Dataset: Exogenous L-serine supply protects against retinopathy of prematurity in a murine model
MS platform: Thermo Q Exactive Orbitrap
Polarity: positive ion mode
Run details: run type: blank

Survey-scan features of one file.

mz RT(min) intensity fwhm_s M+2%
105.954 1.56 5.5e4 14 -
250.987 1.58 6.2e4 180 -
103.955 1.65 1.6e5 13 -
128.082 1.87 5.9e4 5 -
117.066 1.87 5.1e4 5 -
98.072 1.98 7.2e5 5 -
110.071 1.98 3.8e5 5 -
112.087 1.98 3.5e5 5 -
97.076 1.98 3.4e5 5 -
122.071 1.98 3.3e5 5 -
137.082 1.98 2.8e5 5 -
140.082 1.98 2.4e5 5 -
136.087 1.98 1.4e5 5 -
126.066 1.98 1.3e5 5 -
151.098 1.98 1.2e5 5 -
154.097 1.98 1.1e5 5 -
95.061 1.98 1.0e5 5 -
125.082 1.98 9.6e4 5 -
138.066 1.98 8.8e4 5 -
111.055 1.98 8.7e4 5 -
128.082 1.98 8.1e4 5 -
149.082 1.98 8.0e4 5 -
156.076 1.98 7.6e4 5 -
155.092 1.98 7.3e4 7 -
109.076 1.98 6.9e4 5 -
111.092 1.98 6.9e4 5 -
167.092 1.98 6.8e4 5 -
123.067 1.98 6.7e4 5 -
108.056 1.98 6.5e4 5 -
117.066 1.98 6.3e4 5 -
163.097 1.98 6.2e4 5 -
179.092 1.98 6.2e4 5 -
170.092 1.98 5.9e4 5 -
141.077 1.98 5.9e4 5 -
99.067 1.98 5.4e4 5 -
153.077 1.98 5.3e4 5 -
139.098 1.98 5.2e4 7 -
150.102 1.98 4.8e4 8 -
193.108 1.98 4.7e4 5 -
96.056 1.98 4.6e4 5 -
105.954 2.02 6.2e4 47 -
103.955 2.29 1.6e5 21 -
121.966 2.31 1.1e5 153 -
257.266 2.31 5.9e4 188 -
130.966 2.37 4.8e4 149 -
98.072 2.46 4.2e5 7 -
75.056 2.46 1.3e5 5 -
87.056 2.46 1.0e5 5 -
102.066 2.46 8.0e4 5 -
117.066 2.46 6.2e4 5 -
89.071 2.46 5.2e4 5 -
91.051 2.46 4.7e4 5 -
105.954 2.50 6.1e4 7 -
74.061 2.57 1.7e5 61 -
103.955 2.59 1.5e5 7 -
105.953 2.59 6.2e4 5 -
103.955 2.80 1.5e5 16 -
146.980 2.82 2.1e6 166 -
145.985 2.82 1.9e5 166 -
371.100 2.82 6.8e4 12 -
427.041 2.84 3.2e5 9 48
338.341 2.84 5.8e4 170 -
74.097 2.86 8.5e5 61 -
387.010 2.86 4.9e5 8 46
307.189 2.86 1.5e5 10 -
308.043 2.86 1.0e5 14 -
149.059 2.86 5.6e4 5 -
310.041 2.86 5.0e4 14 -
329.171 2.86 4.6e4 6 -
382.979 2.88 2.7e6 10 -
384.977 2.88 1.3e6 9 -
172.115 2.88 6.8e5 11 4
383.987 2.88 6.3e5 10 37
452.321 2.88 3.2e5 10 -
421.316 2.88 2.8e5 7 -
386.973 2.88 1.8e5 9 -
327.007 2.88 1.7e5 11 -
297.082 2.88 1.3e5 11 -
365.120 2.88 1.1e5 11 24
222.097 2.88 1.1e5 9 -
294.206 2.88 1.0e5 9 -
325.089 2.88 9.7e4 10 -
116.053 2.88 8.2e4 12 -
378.992 2.88 5.6e4 10 -
299.257 2.88 5.1e4 11 -
449.347 2.88 4.8e4 10 -
387.981 2.88 4.7e4 9 -
393.285 2.90 8.0e6 11 2
376.258 2.90 6.9e6 11 2
327.011 2.90 1.5e5 11 -
204.087 2.90 1.5e5 11 -
279.158 2.90 9.0e4 12 -
224.063 2.90 6.5e4 11 -
250.999 2.90 5.4e4 9 -
187.029 2.90 4.6e4 9 -
128.053 2.93 2.0e7 8 5
342.948 2.93 6.6e6 12 56
149.023 2.93 5.6e6 9 -
160.025 2.93 3.9e6 9 7
263.980 2.93 2.6e6 11 40
177.054 2.93 1.4e6 8 -
321.057 2.93 1.4e6 9 17
178.035 2.93 9.8e5 8 7
343.956 2.93 7.4e5 9 -
223.096 2.93 4.8e5 8 -
235.968 2.93 4.4e5 9 -
346.942 2.93 4.4e5 12 -
223.063 2.93 4.4e5 12 9
84.081 2.93 4.0e5 8 -
345.953 2.93 2.9e5 9 22
329.004 2.93 2.8e5 11 32
98.984 2.93 2.5e5 11 -
190.049 2.93 1.6e5 9 -
129.052 2.93 1.3e5 9 -
300.013 2.93 1.3e5 12 -
121.028 2.93 1.2e5 9 -
267.974 2.93 9.1e4 11 -
222.953 2.93 9.1e4 12 -
338.961 2.93 8.6e4 11 -
235.132 2.93 8.1e4 9 -
80.050 2.93 8.1e4 11 -
271.226 2.93 8.0e4 11 -
352.305 2.93 7.6e4 11 -
282.025 2.93 7.6e4 8 -
565.902 2.93 7.4e4 8 -
237.964 2.93 7.0e4 9 -
432.250 2.93 6.9e4 9 -
622.966 2.93 6.8e4 8 -
69.070 2.93 6.7e4 9 -
79.042 2.93 6.4e4 11 -
322.077 2.93 6.0e4 11 -
302.008 2.93 6.0e4 12 -
340.957 2.93 5.6e4 9 -
272.200 2.93 5.5e4 7 -
140.010 2.93 5.4e4 11 -
355.069 2.93 5.2e4 17 -
392.253 2.93 5.1e4 12 -
281.026 2.96 3.9e6 8 16
223.949 2.96 3.5e6 11 41
387.192 2.96 8.9e5 10 -
286.979 2.96 8.9e5 10 21
303.924 2.96 3.4e5 10 -
171.137 2.96 2.0e5 10 -
128.079 2.96 1.9e5 8 -
300.991 2.96 1.6e5 10 -
305.923 2.96 1.5e5 10 -
221.117 2.96 1.5e5 15 -
259.981 2.96 1.3e5 8 -
527.870 2.96 1.1e5 8 -
308.279 2.96 1.0e5 9 -
227.943 2.96 1.0e5 11 -
291.252 2.96 1.0e5 9 -
582.936 2.96 1.0e5 7 -
525.871 2.96 9.5e4 8 -
191.996 2.96 8.0e4 8 -
567.901 2.96 7.5e4 9 -
248.058 2.96 7.4e4 12 -
584.933 2.96 7.4e4 8 -
279.061 2.96 7.3e4 8 -
88.007 2.96 6.6e4 10 -
485.840 2.96 6.6e4 7 -
404.218 2.96 5.9e4 11 -
71.991 2.96 5.9e4 10 -
315.195 2.96 5.7e4 11 -
161.024 2.96 5.6e4 6 -
129.050 2.96 5.5e4 6 -
309.169 2.96 5.4e4 11 -
299.061 2.96 5.3e4 11 -
200.200 2.96 5.2e4 8 -
624.964 2.96 5.2e4 8 -
335.278 2.96 5.1e4 11 -
277.200 2.96 5.0e4 10 -
277.127 2.96 4.8e4 7 -
261.977 2.96 4.8e4 9 -
151.096 2.96 4.7e4 12 -
88.022 2.99 1.9e7 10 5
302.916 2.99 7.3e6 12 56
119.994 2.99 4.7e6 8 7
240.995 2.99 4.0e6 8 15
235.180 2.99 1.2e6 8 4
195.937 2.99 1.1e6 8 16
138.004 2.99 1.0e6 8 -
306.910 2.99 4.8e5 12 6
228.195 2.99 3.7e5 11 -
236.112 2.99 2.2e5 8 -
159.065 2.99 1.9e5 10 -
276.143 2.99 1.8e5 9 -
182.922 2.99 1.4e5 12 -
277.179 2.99 1.4e5 12 -
303.916 2.99 1.3e5 12 -
161.096 2.99 1.2e5 13 -
89.021 2.99 1.2e5 8 -
86.097 2.99 1.0e5 28 -
165.054 2.99 9.1e4 9 -
193.158 2.99 7.9e4 9 -
241.994 2.99 7.9e4 8 -
500.378 2.99 7.8e4 12 -
198.185 2.99 7.7e4 10 -
151.965 2.99 7.2e4 8 -
140.000 2.99 7.2e4 7 -
